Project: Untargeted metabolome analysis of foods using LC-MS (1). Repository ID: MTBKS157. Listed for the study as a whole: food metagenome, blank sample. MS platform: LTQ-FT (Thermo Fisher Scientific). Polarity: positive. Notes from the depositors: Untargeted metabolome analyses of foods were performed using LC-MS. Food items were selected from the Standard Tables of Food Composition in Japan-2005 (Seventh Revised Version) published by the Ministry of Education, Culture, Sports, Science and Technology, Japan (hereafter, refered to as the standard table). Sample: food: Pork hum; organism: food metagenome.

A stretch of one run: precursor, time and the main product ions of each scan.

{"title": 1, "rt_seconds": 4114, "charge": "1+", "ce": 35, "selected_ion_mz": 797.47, "m_z": [617.24,599.31,581.35,441.29,423.36,405.44], "intensity": [0.160,1.000,0.197,0.531,0.398,0.048]}

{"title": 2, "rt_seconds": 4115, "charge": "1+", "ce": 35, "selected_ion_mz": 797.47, "m_z": [619.27,618.30,617.40,601.86,601.25,600.28,599.35,583.39,582.66,443.34,442.32,441.22,425.96,425.34,424.38,423.30,406.66,405.23,352.05], "intensity": [0.134,0.061,0.073,0.169,1.000,0.510,0.349,0.115,0.209,0.286,0.438,0.287,0.044,0.337,0.234,0.228,0.156,0.066,0.057]}

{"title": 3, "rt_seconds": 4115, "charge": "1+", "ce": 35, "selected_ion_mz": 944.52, "m_z": [932.00,926.71,915.30,825.34,797.21,584.62,440.43,423.19,283.14], "intensity": [1.000,0.201,0.100,0.121,0.456,0.396,0.165,0.236,0.365]}

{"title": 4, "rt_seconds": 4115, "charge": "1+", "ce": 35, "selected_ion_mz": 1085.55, "m_z": [809.97,726.37,568.24], "intensity": [0.710,0.322,1.000]}

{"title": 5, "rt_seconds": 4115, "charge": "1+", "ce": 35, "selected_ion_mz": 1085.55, "m_z": [830.98,772.18,682.42,428.36], "intensity": [0.255,1.000,0.137,0.159]}

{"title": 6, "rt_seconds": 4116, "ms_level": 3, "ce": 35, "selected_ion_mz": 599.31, "m_z": [581.51,441.30,423.42,421.54,419.32,411.37,405.33,383.27,381.37,379.01,365.38,363.17,351.09,313.23,309.28,247.21,229.20,217.25,203.15,201.08,177.28], "intensity": [1.000,0.479,0.804,0.062,0.057,0.059,0.360,0.072,0.068,0.067,0.058,0.060,0.179,0.045,0.056,0.129,0.080,0.069,0.064,0.052,0.076]}

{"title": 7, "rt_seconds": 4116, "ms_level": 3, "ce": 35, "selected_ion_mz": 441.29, "m_z": [423.51,405.40,383.42,365.57,287.45,259.21,233.19,217.21,215.15,203.19,149.06], "intensity": [1.000,0.164,0.058,0.057,0.053,0.052,0.054,0.062,0.067,0.058,0.047]}

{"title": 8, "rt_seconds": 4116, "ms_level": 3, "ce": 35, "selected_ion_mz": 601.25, "m_z": [583.53,582.88,581.90,546.71,545.38,530.68,475.65,442.47,441.28,425.59,424.74,423.63,422.38,421.31,407.34,406.62,394.24,392.41,391.39,383.15,380.43,354.45,351.10,305.33,301.98,217.18,201.98,199.38,189.15], "intensity": [1.000,0.099,0.147,0.045,0.043,0.098,0.183,0.224,0.442,0.200,0.826,0.075,0.075,0.109,0.121,0.435,0.097,0.162,0.061,0.085,0.059,0.126,0.119,0.135,0.129,0.060,0.065,0.212,0.102]}

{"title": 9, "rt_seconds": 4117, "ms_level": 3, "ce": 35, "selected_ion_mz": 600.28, "m_z": [582.58,581.53,569.08,553.10,442.50,247.46,206.18], "intensity": [1.000,0.302,0.047,0.262,0.357,0.105,0.360]}

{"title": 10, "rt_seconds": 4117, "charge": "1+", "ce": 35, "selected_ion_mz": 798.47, "m_z": [617.12,599.31,581.45,441.30,423.35,405.44], "intensity": [0.135,1.000,0.202,0.584,0.406,0.063]}

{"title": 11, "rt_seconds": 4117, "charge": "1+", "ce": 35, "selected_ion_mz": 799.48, "m_z": [619.22,617.71,601.41,600.47,599.47,583.36,582.25,443.30,442.26,441.31,425.49,424.43,423.34,406.49,405.43], "intensity": [0.071,0.046,1.000,0.290,0.154,0.131,0.098,0.312,0.255,0.201,0.194,0.186,0.098,0.076,0.042]}

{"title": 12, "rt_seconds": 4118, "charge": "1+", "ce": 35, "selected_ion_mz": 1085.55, "m_z": [997.70,988.80,725.04,579.79,549.25,441.45,423.46], "intensity": [0.183,0.808,0.249,0.604,0.250,0.257,1.000]}

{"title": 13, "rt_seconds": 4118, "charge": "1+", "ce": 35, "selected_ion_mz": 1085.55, "m_z": [1000.10,872.35,869.94,567.01], "intensity": [0.512,0.227,1.000,0.271]}

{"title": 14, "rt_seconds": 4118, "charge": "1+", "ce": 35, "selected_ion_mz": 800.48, "m_z": [782.30,764.34,669.32,636.78,620.17,618.93,602.46,601.40,600.53,599.70,584.42,583.50,582.58,509.55,459.42,444.43,443.41,442.25,441.32,426.41,425.38,424.28,423.31,414.49,406.21,385.46,366.36,322.11,281.28,267.49,262.47,235.30], "intensity": [0.051,0.044,0.043,0.099,0.231,0.139,1.000,0.304,0.560,0.092,0.104,0.108,0.052,0.088,0.051,0.248,0.275,0.246,0.143,0.374,0.207,0.362,0.131,0.040,0.056,0.052,0.060,0.064,0.080,0.064,0.052,0.062]}

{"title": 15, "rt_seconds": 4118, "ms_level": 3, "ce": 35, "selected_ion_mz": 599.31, "m_z": [581.50,563.50,441.35,435.40,423.36,421.48,419.39,405.34,383.39,379.38,365.31,351.28,247.06,203.10], "intensity": [1.000,0.079,0.301,0.048,0.801,0.059,0.091,0.173,0.056,0.045,0.066,0.085,0.041,0.062]}

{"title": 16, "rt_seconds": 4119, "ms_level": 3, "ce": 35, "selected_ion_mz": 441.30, "m_z": [423.39,411.71,405.16,383.43,365.32,301.26,287.21,233.30,231.25,215.16,195.15,190.89], "intensity": [1.000,0.082,0.045,0.095,0.042,0.098,0.116,0.057,0.081,0.061,0.078,0.040]}

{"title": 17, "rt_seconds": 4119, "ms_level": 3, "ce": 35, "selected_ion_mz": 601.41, "m_z": [583.38,455.65,451.30,449.61,443.52,441.56,437.39,425.35,424.43,407.53,406.32,405.31,403.39,394.35,384.36,274.94,268.35,234.09,217.37,205.12], "intensity": [0.872,0.072,0.043,0.054,1.000,0.211,0.056,0.830,0.288,0.127,0.144,0.088,0.051,0.046,0.179,0.041,0.191,0.141,0.149,0.056]}

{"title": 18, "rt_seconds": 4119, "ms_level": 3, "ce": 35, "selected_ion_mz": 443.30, "m_z": [425.51,424.68,407.46,406.58,365.54,330.38,244.37,230.55,206.41,204.92], "intensity": [1.000,0.322,0.113,0.664,0.534,0.160,0.210,0.151,0.161,0.100]}

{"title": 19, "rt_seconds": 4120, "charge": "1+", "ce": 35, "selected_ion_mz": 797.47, "m_z": [619.12,618.30,601.34,600.37,599.26,583.42,582.46,443.43,442.36,441.33,425.35,424.38,423.32,365.25], "intensity": [0.065,0.132,0.580,1.000,0.241,0.162,0.189,0.224,0.352,0.255,0.121,0.260,0.084,0.040]}

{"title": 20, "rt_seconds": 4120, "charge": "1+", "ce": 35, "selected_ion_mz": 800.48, "m_z": [764.72,620.41,619.72,618.83,602.53,601.86,601.23,600.35,599.36,583.86,583.25,582.39,486.28,461.86,444.39,443.35,442.37,441.44,433.12,426.39,425.49,424.48,423.44,408.59,381.30,379.37,365.19,273.61,258.38], "intensity": [0.070,0.075,0.284,0.208,1.000,0.401,0.860,0.419,0.192,0.138,0.110,0.221,0.047,0.090,0.168,0.741,0.670,0.352,0.047,0.247,0.255,0.440,0.254,0.067,0.064,0.076,0.168,0.049,0.075]}

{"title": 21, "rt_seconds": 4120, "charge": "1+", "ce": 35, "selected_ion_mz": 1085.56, "m_z": [1027.72,923.83,818.71,657.71,486.54,457.72], "intensity": [0.137,0.587,0.404,1.000,0.212,0.353]}

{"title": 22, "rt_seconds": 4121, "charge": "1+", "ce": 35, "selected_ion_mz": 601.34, "m_z": [585.78,583.48,582.72,564.76,521.54,491.05,478.50,441.04,425.43,424.46,423.85,407.41,405.59,394.31,351.94,348.38,281.17,269.35,241.40,239.50,230.80,228.24,216.23], "intensity": [0.544,1.000,0.812,0.140,0.145,0.230,0.099,0.082,0.424,0.252,0.119,0.099,0.847,0.079,0.442,0.240,0.077,0.068,0.198,0.122,0.325,0.094,0.163]}

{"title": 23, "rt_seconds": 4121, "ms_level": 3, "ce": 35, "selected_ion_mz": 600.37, "m_z": [582.69,542.44,541.65,441.80,434.90,424.46,365.23,279.10,270.40,221.36,203.08], "intensity": [0.380,0.381,1.000,0.422,0.568,0.349,0.493,0.307,0.198,0.479,0.373]}

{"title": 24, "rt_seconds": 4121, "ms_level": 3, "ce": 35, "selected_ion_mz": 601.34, "m_z": [583.47,582.41,564.53,448.55,447.40,443.38,442.44,425.39,424.39,423.28,421.28,406.52,393.21,379.43,378.25,353.29,352.48,350.97,331.64,328.27,294.05,280.96,269.42,258.43,256.19,255.33,250.92,248.23,228.27,221.37,214.36,202.16,187.20], "intensity": [0.863,1.000,0.072,0.267,0.111,0.249,0.502,0.585,0.301,0.080,0.271,0.084,0.213,0.257,0.201,0.109,0.055,0.115,0.336,0.149,0.043,0.402,0.127,0.092,0.153,0.249,0.124,0.119,0.055,0.167,0.167,0.076,0.151]}

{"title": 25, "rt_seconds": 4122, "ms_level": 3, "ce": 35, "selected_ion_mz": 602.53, "m_z": [584.20,533.58,526.10,442.08,302.07,293.74,229.21,217.27], "intensity": [0.784,1.000,0.309,0.145,0.792,0.270,0.049,0.281]}

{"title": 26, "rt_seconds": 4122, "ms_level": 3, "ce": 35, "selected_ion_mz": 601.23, "m_z": [582.52,442.02,436.86,424.48,397.67,381.52,245.08,231.68,165.21], "intensity": [1.000,0.483,0.361,0.344,0.653,0.602,0.727,0.098,0.108]}

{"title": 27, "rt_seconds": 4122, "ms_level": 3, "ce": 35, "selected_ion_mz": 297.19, "m_z": [279.35,269.23,253.23,251.19,238.21,237.21,210.20,209.23], "intensity": [0.044,1.000,0.048,0.074,0.163,0.357,0.041,0.191]}

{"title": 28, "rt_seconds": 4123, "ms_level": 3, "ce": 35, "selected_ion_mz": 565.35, "m_z": [565.64,550.39,548.23,547.43,538.48,530.46,521.53,507.43,506.21,503.50,493.86,492.34,487.29,480.52,477.36,449.31,443.58,428.96,341.33,279.11], "intensity": [0.084,0.067,0.138,0.246,0.081,0.081,0.046,0.065,0.120,0.070,0.079,0.306,0.113,0.063,0.212,0.042,0.047,0.042,1.000,0.072]}

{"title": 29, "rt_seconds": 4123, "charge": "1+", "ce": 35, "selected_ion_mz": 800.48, "m_z": [620.35,619.61,609.03,602.42,601.72,600.54,599.45,584.11,582.49,566.80,555.70,486.32,444.48,443.30,442.33,440.22,426.45,425.37,424.45,423.35,407.37,406.59,380.26,312.09], "intensity": [0.222,0.201,0.045,0.979,1.000,0.990,0.066,0.193,0.188,0.061,0.094,0.051,0.451,0.244,0.694,0.073,0.198,0.201,0.650,0.172,0.155,0.060,0.059,0.046]}

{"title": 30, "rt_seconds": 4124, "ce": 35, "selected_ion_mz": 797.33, "m_z": [617.05,599.38,581.42,441.34,423.39,405.44], "intensity": [0.175,1.000,0.227,0.545,0.437,0.076]}

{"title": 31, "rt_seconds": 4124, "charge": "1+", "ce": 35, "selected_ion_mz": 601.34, "m_z": [583.30,522.68,449.47,424.40,412.45,406.58,405.25,395.19,352.34,277.39,255.32,198.95,186.23], "intensity": [0.948,0.458,0.087,1.000,0.405,0.332,0.214,0.122,0.181,0.674,0.308,0.131,0.849]}

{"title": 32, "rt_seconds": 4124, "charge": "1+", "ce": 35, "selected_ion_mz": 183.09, "m_z": [164.87,146.91,128.97], "intensity": [1.000,0.529,0.115]}

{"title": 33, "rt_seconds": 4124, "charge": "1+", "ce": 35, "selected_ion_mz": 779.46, "m_z": [721.73,599.30,423.50,321.25], "intensity": [0.199,0.979,1.000,0.236]}

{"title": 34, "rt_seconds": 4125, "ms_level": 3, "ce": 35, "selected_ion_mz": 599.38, "m_z": [581.52,441.30,423.50,419.30,405.37,379.41,365.25,351.13,335.28,311.47,257.32,241.23,215.14,173.24], "intensity": [1.000,0.391,0.754,0.146,0.335,0.067,0.061,0.134,0.058,0.049,0.042,0.060,0.094,0.041]}

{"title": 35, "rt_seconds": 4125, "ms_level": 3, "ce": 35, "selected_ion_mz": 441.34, "m_z": [423.34,411.47,405.59,385.49,383.45,381.31,365.23,313.17,299.04,257.20,247.30,233.27,231.14,207.20,204.98,139.07], "intensity": [1.000,0.209,0.066,0.046,0.090,0.073,0.060,0.067,0.061,0.058,0.092,0.075,0.050,0.062,0.056,0.040]}

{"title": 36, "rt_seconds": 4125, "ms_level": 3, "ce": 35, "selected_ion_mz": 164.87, "m_z": [146.95,128.96], "intensity": [1.000,0.243]}

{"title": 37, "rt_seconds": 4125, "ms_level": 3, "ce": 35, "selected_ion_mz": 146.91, "m_z": [136.58,128.82,110.90,68.84], "intensity": [0.044,0.776,0.057,1.000]}

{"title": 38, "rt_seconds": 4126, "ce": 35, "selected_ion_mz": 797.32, "m_z": [617.18,599.38,581.52,441.39,423.42,405.40], "intensity": [0.160,1.000,0.192,0.533,0.427,0.072]}

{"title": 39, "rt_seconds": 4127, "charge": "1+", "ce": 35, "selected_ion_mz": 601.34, "m_z": [583.48,582.68,565.45,529.49,516.81,365.83,339.68,293.14,238.33,236.64,229.11,211.33], "intensity": [0.146,1.000,0.190,0.106,0.234,0.206,0.662,0.459,0.448,0.288,0.621,0.186]}

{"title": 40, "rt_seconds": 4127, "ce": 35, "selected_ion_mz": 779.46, "m_z": [735.70,599.14,581.43,429.30,423.41,405.40,377.31,311.45,259.10], "intensity": [0.042,0.157,1.000,0.129,0.984,0.142,0.066,0.099,0.043]}
